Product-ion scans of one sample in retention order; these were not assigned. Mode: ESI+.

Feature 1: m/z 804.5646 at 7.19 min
89.0586	14
131.0704	14
141.1138	13
177.1108	38
197.2292	14
221.1408	12
261.1141	13
265.1660	20
285.2767	29
309.1828	15
311.2152	13
329.3057	12
353.2272	24
371.2482	18
374.3114	13
417.0794	12
485.3010	16
505.0852	13
591.3506	18
593.4855	12
626.3455	12
644.2297	14
649.2960	12
654.5347	16
705.7010	14
787.5727	100
788.5762	34
789.5801	18

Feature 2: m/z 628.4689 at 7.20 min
131.0727	6
134.1014	5
175.0903	5
177.1102	10
195.1241	6
213.0415	5
221.1418	9
228.1703	7
265.1519	5
268.9826	5
284.1641	5
287.2557	5
309.1807	8
319.1676	7
365.1406	5
371.2292	8
372.2296	6
376.3067	5
393.3541	5
397.2405	7
407.0627	5
415.2518	100
416.2569	25
439.3268	6
448.2351	6
454.3804	5
611.4712	13
620.6365	6

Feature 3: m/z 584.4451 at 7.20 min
177.1093	14
188.1201	4
205.1218	4
219.1173	5
221.1362	7
244.2373	5
251.1270	5
265.1643	10
267.1612	4
365.1254	6
371.2248	100
372.2306	16
373.2238	8
429.3659	4
477.0065	4
539.4067	6
547.3844	4
566.3362	6

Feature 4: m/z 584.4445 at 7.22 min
105.0654	4
133.0835	7
177.1098	20
221.1354	7
239.1528	6
265.1617	7
287.2625	4
309.1897	4
327.1980	7
337.1010	5
358.0106	4
371.2234	100
372.2265	18
373.2296	6
431.7173	4
483.7387	4
518.0989	4
567.4413	11
568.4384	7
581.3721	6

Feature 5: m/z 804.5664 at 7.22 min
117.0906	52
119.0869	45
168.0928	52
177.1033	61
210.8966	43
283.0893	48
329.3057	43
337.1025	45
338.1238	45
349.2249	50
365.1327	30
401.0162	50
413.8780	48
436.0407	48
512.9258	43
561.6569	66
584.0063	55
633.3559	43
637.1843	45
660.9032	50
787.5720	100
788.5778	34
801.5106	61

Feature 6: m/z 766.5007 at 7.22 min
133.0811	29
177.0927	39
178.1102	29
219.1231	31
292.9855	27
307.2779	24
337.1029	27
365.1251	19
449.2913	44
450.3072	51
464.7370	40
566.6010	33
594.7067	29
663.6098	29
744.0886	27
746.5737	26
761.3469	27
762.5849	100
763.3973	19
763.5922	44
764.5834	30

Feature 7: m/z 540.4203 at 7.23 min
133.0836	14
177.1086	6
221.1328	6
239.1466	4
287.2552	6
327.1989	100
328.2045	14
329.2135	5
523.4231	11

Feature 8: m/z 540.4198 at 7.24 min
133.0827	7
177.1094	15
221.1364	7
265.1583	6
327.1983	100
328.2011	18
329.2056	8
480.4732	5
498.4901	8
523.4147	12
524.4118	6

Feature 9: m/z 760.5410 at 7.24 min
97.0935	27
133.0824	26
134.0875	40
197.2235	34
205.1066	26
224.0208	37
237.0910	27
245.0674	27
261.1076	30
265.9715	27
285.2726	32
303.1243	42
365.1348	48
369.1098	41
398.0316	33
398.2379	30
400.1764	33
416.0729	29
421.2352	29
441.2664	29
444.2282	32
449.3122	27
450.2971	40
461.3784	30
645.2442	32
682.1650	27
743.5544	100
744.5532	71

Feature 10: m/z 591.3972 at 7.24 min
93.0711	5
107.0837	5
121.0978	5
131.0840	5
135.1139	8
146.0978	5
155.0898	5
191.1728	5
211.1507	5
219.2071	5
233.0734	5
252.1266	5
261.0402	5
293.1964	5
393.3452	5
411.3596	100
412.3610	27
413.3581	10
427.3535	5
429.3672	9
430.3675	5
431.3908	5
455.8010	5
457.2963	5
554.8876	5
568.9932	5
572.4177	5
589.4276	17

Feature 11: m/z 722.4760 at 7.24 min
133.0833	53
141.1586	27
153.0687	32
159.0767	33
173.1306	37
219.0848	29
250.2203	27
319.9991	26
325.1911	27
337.0981	55
339.1884	27
381.0999	85
383.0995	33
384.1179	29
420.1953	26
424.2069	32
436.1194	27
455.7628	30
461.4083	32
474.2615	27
481.2650	27
539.3186	29
692.6057	26
701.5132	40
702.5294	30
718.2095	30
718.5544	100
719.5560	41

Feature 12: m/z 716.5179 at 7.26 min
161.9886	9
177.1104	17
191.1508	9
221.1348	15
241.2507	11
249.1584	11
270.8376	12
283.1694	9
285.2833	17
309.1749	10
327.1947	16
329.3015	21
337.1031	14
361.2831	10
365.1351	10
377.1901	13
381.3252	9
485.1432	9
504.3346	9
512.3269	9
656.5095	12
656.8458	9
668.1498	9
692.7626	9
699.5251	100
700.3869	9
700.5303	42
714.5195	9

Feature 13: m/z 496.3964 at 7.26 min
133.0866	11
177.1097	9
283.1736	100
284.1747	17
285.1763	6
479.3851	12

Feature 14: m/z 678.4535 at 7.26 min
198.2300	4
337.1011	65
338.1028	11
365.1329	100
366.1354	30
367.1322	5
674.5308	5
675.5212	10
675.5630	4

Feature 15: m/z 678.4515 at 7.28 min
337.1039	46
338.1047	12
365.1342	100
366.1368	18

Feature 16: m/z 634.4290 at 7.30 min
105.0695	31
197.2236	33
207.2085	42
325.2056	30
337.1036	100
365.1367	33
372.7897	31
391.3290	41
429.2463	33
500.4578	39
524.8136	31
564.5347	31
572.0089	33
590.4556	27
614.4840	27
615.4910	30
631.4059	38
631.5057	78
632.2171	25

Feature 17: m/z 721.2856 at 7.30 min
105.0319	100
106.0353	39
123.0388	17
129.0513	14
177.0891	93
178.0902	29
179.0932	15
184.1059	16
191.1838	15
255.1600	14
324.9439	14
337.0943	14
345.1277	18
351.9461	13
377.1917	19
378.1967	37
379.1978	43
381.1120	27
382.1217	13
443.2357	13
474.0019	14
481.3366	15
545.2478	14
577.2943	13
599.2811	17
600.2789	18
717.5706	15
718.3755	18

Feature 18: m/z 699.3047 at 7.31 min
105.0307	19
121.0606	5
155.1760	5
163.0746	8
164.0811	5
177.0890	100
177.1402	5
178.0974	15
199.2024	6
201.1151	6
205.1378	8
218.1294	5
230.8961	6
265.1614	6
287.2563	17
337.1074	16
355.2807	6
377.1960	97
378.1950	18
379.1997	10
386.9636	6
393.3269	9
433.3475	6
434.3500	6
458.2575	5
505.2395	8
577.3006	22
578.2957	17

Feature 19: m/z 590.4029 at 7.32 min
99.0763	45
143.1022	39
161.1092	41
169.0995	45
181.1316	43
209.1246	39
215.0163	51
222.1440	41
225.0605	49
233.1826	39
277.1131	43
279.2320	43
284.8748	39
291.1641	43
297.2032	43
305.2394	43
340.8123	41
365.1296	100
377.1939	45
393.3529	39
395.2677	39
430.3630	39
524.1940	41
530.1145	49
570.4539	39
572.7791	49
587.2438	43
587.4737	35

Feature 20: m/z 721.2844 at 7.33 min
105.0311	100
117.0884	38
129.0492	33
131.0703	30
133.0810	30
143.1069	38
163.0695	33
177.0880	79
177.1191	39
219.1142	36
265.1679	30
278.1765	35
337.0987	56
347.3250	33
356.9541	36
381.1073	61
381.2514	30
382.0865	30
382.1137	38
430.1198	32
462.3653	36
489.7520	36
524.2587	33
635.1631	33
691.7844	38
707.6349	33
717.3478	50
718.5078	50

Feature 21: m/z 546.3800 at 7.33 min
111.0835	31
117.0884	34
133.0971	40
177.1191	29
234.0882	29
241.1522	35
281.1823	29
289.2099	29
299.2530	29
309.2086	29
323.8051	37
333.6601	40
337.1078	100
338.1090	49
359.1926	31
377.2017	29
424.7148	35
426.1500	34
429.2296	35
435.3142	29
460.7209	29
480.3511	31
510.2274	29
526.4126	23
544.3751	29
544.4399	34

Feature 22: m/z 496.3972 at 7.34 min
133.0835	14
177.0866	5
177.1095	12
178.1188	5
195.1201	5
221.1400	15
241.2495	4
283.1732	34
284.1699	11
285.2751	11
286.2830	5
329.3068	6
479.3918	100
480.3958	26
481.3975	4

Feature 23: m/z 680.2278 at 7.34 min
337.1013	43
338.1053	9
365.1330	100
366.1363	19
367.1420	5

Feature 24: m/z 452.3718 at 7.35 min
97.1013	9
127.1471	6
133.0849	15
153.1056	4
177.1114	15
239.1449	47
240.1544	10
241.2472	6
285.2775	9
286.2759	8
347.3157	6
366.1341	5
372.1910	4
391.3451	8
435.3642	100
436.3698	28
437.3727	6

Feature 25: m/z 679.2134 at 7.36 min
337.1030	50
338.1071	11
365.1331	100
366.1336	16
514.4103	7

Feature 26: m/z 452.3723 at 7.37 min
133.0840	22
177.1091	16
239.1470	26
240.1493	5
285.2786	9
329.3033	8
347.3125	5
435.3652	100
436.3687	29
437.3713	11

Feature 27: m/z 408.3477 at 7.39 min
133.0839	12
177.1081	10
195.1199	34
196.1277	5
198.2328	5
285.2715	7
347.3113	6
365.1367	5
391.3395	100
392.3430	28
393.3468	6

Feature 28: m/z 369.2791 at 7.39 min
165.0879	16
221.1585	17
267.9628	15
300.1858	15
307.8572	19
330.8625	17
339.1738	17
366.1355	17
367.1392	100
367.1789	13

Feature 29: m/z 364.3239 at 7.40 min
133.0827	14
141.1618	13
151.0940	70
152.0999	12
163.0772	8
217.0502	11
225.0725	12
243.0993	30
267.2083	11
273.1559	11
347.3127	100
348.3202	22
349.3239	11

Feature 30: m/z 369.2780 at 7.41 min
109.0976	21
125.1324	22
134.0852	19
163.0709	19
169.9823	20
173.1254	19
211.1305	20
227.1263	20
240.8467	24
243.1013	24
249.0518	23
269.9811	21
286.9188	21
367.1413	100
367.1926	24
367.3396	20

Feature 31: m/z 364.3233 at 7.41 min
106.0356	13
106.9404	14
117.0949	14
133.0909	11
133.9908	13
151.0632	12
151.0955	100
163.0760	13
164.0728	13
199.0258	13
218.0972	14
243.0966	43
259.2541	13
271.0242	14
271.1519	14
285.2732	12
324.0950	13
347.3142	55
348.3151	23
356.7026	14

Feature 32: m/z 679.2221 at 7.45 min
337.1018	58
338.1044	12
365.1328	100
366.1367	19

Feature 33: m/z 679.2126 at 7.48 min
337.1029	57
338.1075	14
339.1060	5
365.1339	100
366.1364	32
367.1399	7

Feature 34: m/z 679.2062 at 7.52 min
337.1023	52
338.1044	14
365.1331	100
366.1389	22
367.1332	7

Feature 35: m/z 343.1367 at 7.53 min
105.0321	37
106.0361	5
107.0392	5
163.0733	100
164.0761	11
165.0804	5
192.9059	6
258.0680	5
259.0654	5
263.8360	5
341.2763	6

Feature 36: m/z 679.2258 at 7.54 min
337.1028	49
338.1055	7
365.1331	100
366.1371	22
367.1402	4

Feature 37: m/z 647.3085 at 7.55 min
102.0611	4
163.0747	4
195.0992	4
239.0792	5
301.6830	4
337.1029	100
365.1320	6
527.3892	5

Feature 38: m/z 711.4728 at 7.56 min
105.0289	6
123.0795	7
133.0835	7
147.0632	7
221.1292	7
252.1333	7
292.1730	7
310.1118	7
313.2039	7
332.1769	7
364.4271	7
365.1352	100
366.1384	88
367.1403	14
394.3163	7
397.8498	7
434.0673	7
437.3042	7
569.3925	7
598.3054	7
612.3292	7
613.3381	7
680.9982	7
700.9090	9
705.4536	7
708.3159	7
708.4960	7
709.4566	11

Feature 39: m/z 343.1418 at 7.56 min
105.0328	46
106.0344	10
111.1151	6
154.1259	6
163.0742	100
164.0787	18
165.0832	5
189.1552	6
216.1055	6
241.1742	5
267.1566	6
278.9867	6
285.9434	6
320.0529	6
334.2346	8
341.2595	15
341.3086	6

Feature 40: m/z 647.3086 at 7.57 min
107.0166	5
141.1109	6
142.9408	4
177.1114	5
217.0798	4
237.1525	5
239.0878	8
269.0023	5
275.0324	5
277.2128	5
293.8303	4
305.2008	4
315.2938	5
335.1002	4
337.1027	100
338.1030	10
338.1899	4
365.1598	5
435.0453	6
527.3931	8
553.3718	5
600.8465	4
603.3198	4
608.3505	5
611.9109	5
628.4325	4
628.4674	5
645.4301	5

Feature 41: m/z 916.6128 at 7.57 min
151.0096	13
214.9583	11
234.9745	14
246.9178	13
247.9351	12
250.9101	33
256.9560	19
266.9223	13
288.0012	13
309.2773	100
310.2770	15
310.3148	12
319.9308	38
320.9426	13
321.9288	47
341.9361	19
433.9430	16
451.9503	29
565.9603	28
655.9678	14
657.9689	14
675.9673	22
677.9736	72
697.9891	14
789.9893	89
804.1010	12
808.0170	22
899.6287	16

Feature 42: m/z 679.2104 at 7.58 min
337.1029	72
338.1068	13
339.1067	6
365.1335	100
366.1356	24
367.1473	8
642.4451	4
675.5055	4

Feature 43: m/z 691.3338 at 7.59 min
131.0705	18
155.1791	19
199.1269	19
221.1319	21
261.1239	17
275.0883	20
281.0892	17
283.1529	18
288.1394	23
303.8831	19
309.1285	17
311.0155	17
337.1055	35
343.2836	21
351.1895	18
355.0826	22
364.2902	20
377.3024	32
381.1096	18
392.7503	20
571.4156	100
572.4204	50
573.4118	20
681.9750	20
688.4268	18
689.0059	23
689.3295	19
689.4827	28

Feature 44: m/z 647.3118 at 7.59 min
133.0995	4
144.9299	5
147.1113	5
149.0601	6
155.1717	4
161.1144	5
173.0104	5
177.1149	5
183.2061	5
232.1306	5
261.1078	6
265.0970	13
265.1552	5
283.1931	5
301.1444	6
307.1915	5
337.1034	100
338.1028	12
363.7857	6
365.1362	5
431.1228	6
456.9439	5
483.3629	6
527.3954	14
568.4436	8
636.9509	7
637.4857	5
645.4568	9

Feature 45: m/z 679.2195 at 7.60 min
337.1034	61
338.1052	14
339.1118	5
365.1336	100
366.1376	16
367.1435	4

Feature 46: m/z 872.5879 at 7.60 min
89.0587	10
123.0728	11
133.0811	13
175.0351	10
176.0334	10
296.9259	11
309.2758	100
310.2815	13
310.3146	12
311.2785	13
337.1043	11
339.1154	11
353.2305	10
411.2411	11
650.5939	15
667.0049	11
691.3565	7
735.4012	9
815.4384	11
851.4646	10
855.6201	15
856.6080	7
869.5674	13

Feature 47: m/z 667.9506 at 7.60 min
102.0670	9
158.0853	9
164.0754	9
177.1113	11
323.1724	8
325.2165	8
327.1986	8
337.0962	15
338.1072	8
353.0855	8
421.2192	9
496.9107	9
510.3492	8
567.4415	22
584.4688	11
585.4663	18
585.5065	8
587.4927	12
589.4262	100
590.4307	29
591.4257	12
601.2070	8
605.4067	10
624.1434	8
664.2965	11
665.1525	8
665.4401	16
665.9783	8

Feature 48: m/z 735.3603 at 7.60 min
216.9245	33
239.0834	38
256.9959	32
262.1079	32
287.1447	83
321.1384	33
331.1737	40
337.0988	23
355.0301	32
365.1313	27
385.4325	32
418.9250	32
425.3546	32
429.8152	37
503.2462	32
533.4941	42
588.3724	32
589.3180	33
615.4377	100
616.4471	78
618.4490	25
623.3986	32
628.1881	33
634.4481	57
635.4634	25
635.5145	42
647.3278	23
655.4852	25

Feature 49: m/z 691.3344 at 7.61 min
105.0329	16
107.9606	16
213.1229	15
235.0385	14
237.0637	15
239.0814	33
240.1162	14
243.1156	14
295.1198	23
309.1245	17
329.3022	15
353.1435	14
354.0792	15
363.0656	16
382.2502	14
414.2827	15
479.3412	14
494.2861	14
504.9961	17
518.1897	14
522.3891	18
527.3767	22
571.4163	100
572.4165	60
573.4100	15
590.4586	16
611.3990	23
651.5172	15

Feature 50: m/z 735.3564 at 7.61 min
117.0928	13
177.0478	15
196.0583	14
201.0984	17
283.1142	18
300.6788	16
305.1217	14
309.1310	21
331.1787	14
338.1021	15
394.2727	17
395.2840	15
413.2959	15
439.3352	15
442.1818	13
483.2449	14
498.3077	14
615.4463	100
616.2709	15
616.4434	38
617.4418	16
633.4512	24
634.4620	35
635.4671	22
636.4990	14
655.4408	15
664.5579	15
727.3019	15

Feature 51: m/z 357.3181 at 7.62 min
97.0642	7
97.1014	6
105.0321	34
111.0785	9
112.1148	7
125.0938	6
132.9665	5
135.1169	9
139.1100	12
142.1336	6
149.1282	9
151.1464	6
157.1196	9
163.0740	100
167.1362	10
181.1551	8
205.1946	10
209.1909	10
219.2104	6
223.2048	12
242.2250	6
251.2322	7
303.3018	16
321.3117	18
322.3085	11
331.2961	6
339.3262	8
355.2836	7

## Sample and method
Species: Homo sapiens
Instrument: maXis
Study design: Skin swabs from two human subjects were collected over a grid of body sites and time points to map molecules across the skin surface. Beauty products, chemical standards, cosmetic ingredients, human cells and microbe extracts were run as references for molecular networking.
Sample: material: skin swab
Dataset: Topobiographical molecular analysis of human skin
